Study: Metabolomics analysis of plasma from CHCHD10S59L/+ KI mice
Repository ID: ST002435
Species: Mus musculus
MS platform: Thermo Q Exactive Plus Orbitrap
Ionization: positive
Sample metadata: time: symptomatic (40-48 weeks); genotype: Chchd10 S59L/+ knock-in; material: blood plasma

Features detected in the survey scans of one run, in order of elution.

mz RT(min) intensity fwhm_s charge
59.061 4.66 3.4e5 52 -
86.061 4.66 6.1e5 7 -
626.083 4.67 1.0e6 9 -
60.057 4.67 8.7e5 7 -
167.049 4.68 1.2e6 9 -
114.067 4.68 5.1e5 7 -
127.039 4.68 3.5e5 7 -
74.061 4.69 6.7e5 62 -
127.022 4.69 5.8e5 8 -
60.045 4.69 5.7e5 71 -
303.072 4.69 5.4e5 7 1
342.140 4.69 3.0e5 1 -
751.099 4.69 5.3e5 8 -
112.076 4.69 5.2e5 4 -
108.012 4.70 2.3e6 8 -
376.052 4.70 5.6e5 10 1
114.092 4.71 5.3e5 6 -
501.068 4.72 1.2e6 10 -
126.008 4.73 3.9e5 2 -
272.259 4.74 5.7e5 9 1
168.044 4.74 3.0e5 8 -
124.087 4.75 4.9e5 162 -
428.375 4.78 9.2e5 7 1
114.067 4.78 4.3e5 1 -
221.093 4.78 3.9e5 6 -
114.092 4.79 5.0e5 2 -
128.082 4.80 4.3e5 7 -
342.141 4.83 3.8e5 2 -
112.076 4.84 5.2e5 10 -
114.067 4.86 4.9e5 42 -
272.136 4.86 4.8e5 6 -
156.102 4.87 4.5e5 8 1
201.087 4.90 3.3e5 7 1
114.092 4.91 4.9e5 3 -
218.114 4.92 4.5e5 6 1
424.344 4.95 1.1e6 7 1
112.076 4.95 5.2e5 3 -
86.061 4.96 6.3e5 69 -
114.092 4.96 5.3e5 6 -
102.092 4.98 5.3e5 26 1
112.076 4.98 4.9e5 1 1
304.203 4.98 3.1e5 6 -
373.205 4.99 6.4e5 7 -
174.149 5.02 3.1e5 7 -
209.096 5.05 8.7e5 6 -
140.082 5.06 8.5e5 6 1
398.328 5.07 9.0e5 10 -
245.093 5.07 7.1e5 7 -
342.141 5.10 4.3e5 1 -
130.066 5.14 4.5e5 7 1
186.099 5.14 4.3e5 6 -
242.176 5.15 1.2e6 7 1
111.056 5.17 5.4e5 29 -
321.128 5.17 1.6e6 19 -
271.202 5.17 3.9e5 18 -
342.141 5.21 1.0e6 1 -
364.123 5.21 5.3e5 1 -
272.136 5.21 5.6e5 7 -
227.176 5.22 5.1e5 7 1
370.296 5.24 6.6e5 7 1
267.146 5.26 3.1e5 6 -
99.092 5.26 5.3e5 2 1
192.160 5.27 2.1e6 7 -
114.092 5.28 5.3e5 23 -
130.159 5.28 6.0e5 117 -
275.143 5.29 1.4e6 14 1
373.316 5.29 4.6e5 6 -
99.092 5.29 5.2e5 4 -
372.312 5.30 1.8e6 6 -
59.061 5.30 4.5e5 41 -
102.128 5.32 1.7e6 8 -
116.082 5.33 4.1e5 7 -
281.187 5.35 4.3e5 9 -
100.076 5.35 4.1e5 61 -
478.239 5.36 1.4e6 7 1
297.182 5.41 6.2e5 6 1
196.108 5.41 4.4e5 10 -
272.136 5.42 5.7e5 6 1
242.151 5.43 4.2e5 6 -
365.107 5.45 3.8e5 17 -
342.141 5.47 7.5e5 1 -
364.123 5.47 4.1e5 1 -
134.118 5.49 7.0e5 8 -
342.141 5.50 7.0e5 1 1
364.123 5.50 3.3e5 1 -
114.092 5.53 5.2e5 16 -
192.124 5.53 3.2e5 6 1
83.061 5.53 1.6e6 122 -
321.218 5.57 4.1e5 7 1
86.097 5.58 3.5e5 26 -
202.144 5.60 3.1e5 7 1
344.281 5.61 5.0e5 6 1
74.061 5.64 1.1e6 11 -
281.187 5.65 4.2e5 8 1
342.141 5.68 3.1e5 2 1
102.092 5.69 5.2e5 28 -
115.124 5.69 3.4e5 114 -
124.087 5.70 4.9e5 47 -
315.229 5.71 7.4e5 8 1
221.093 5.71 3.8e5 5 1
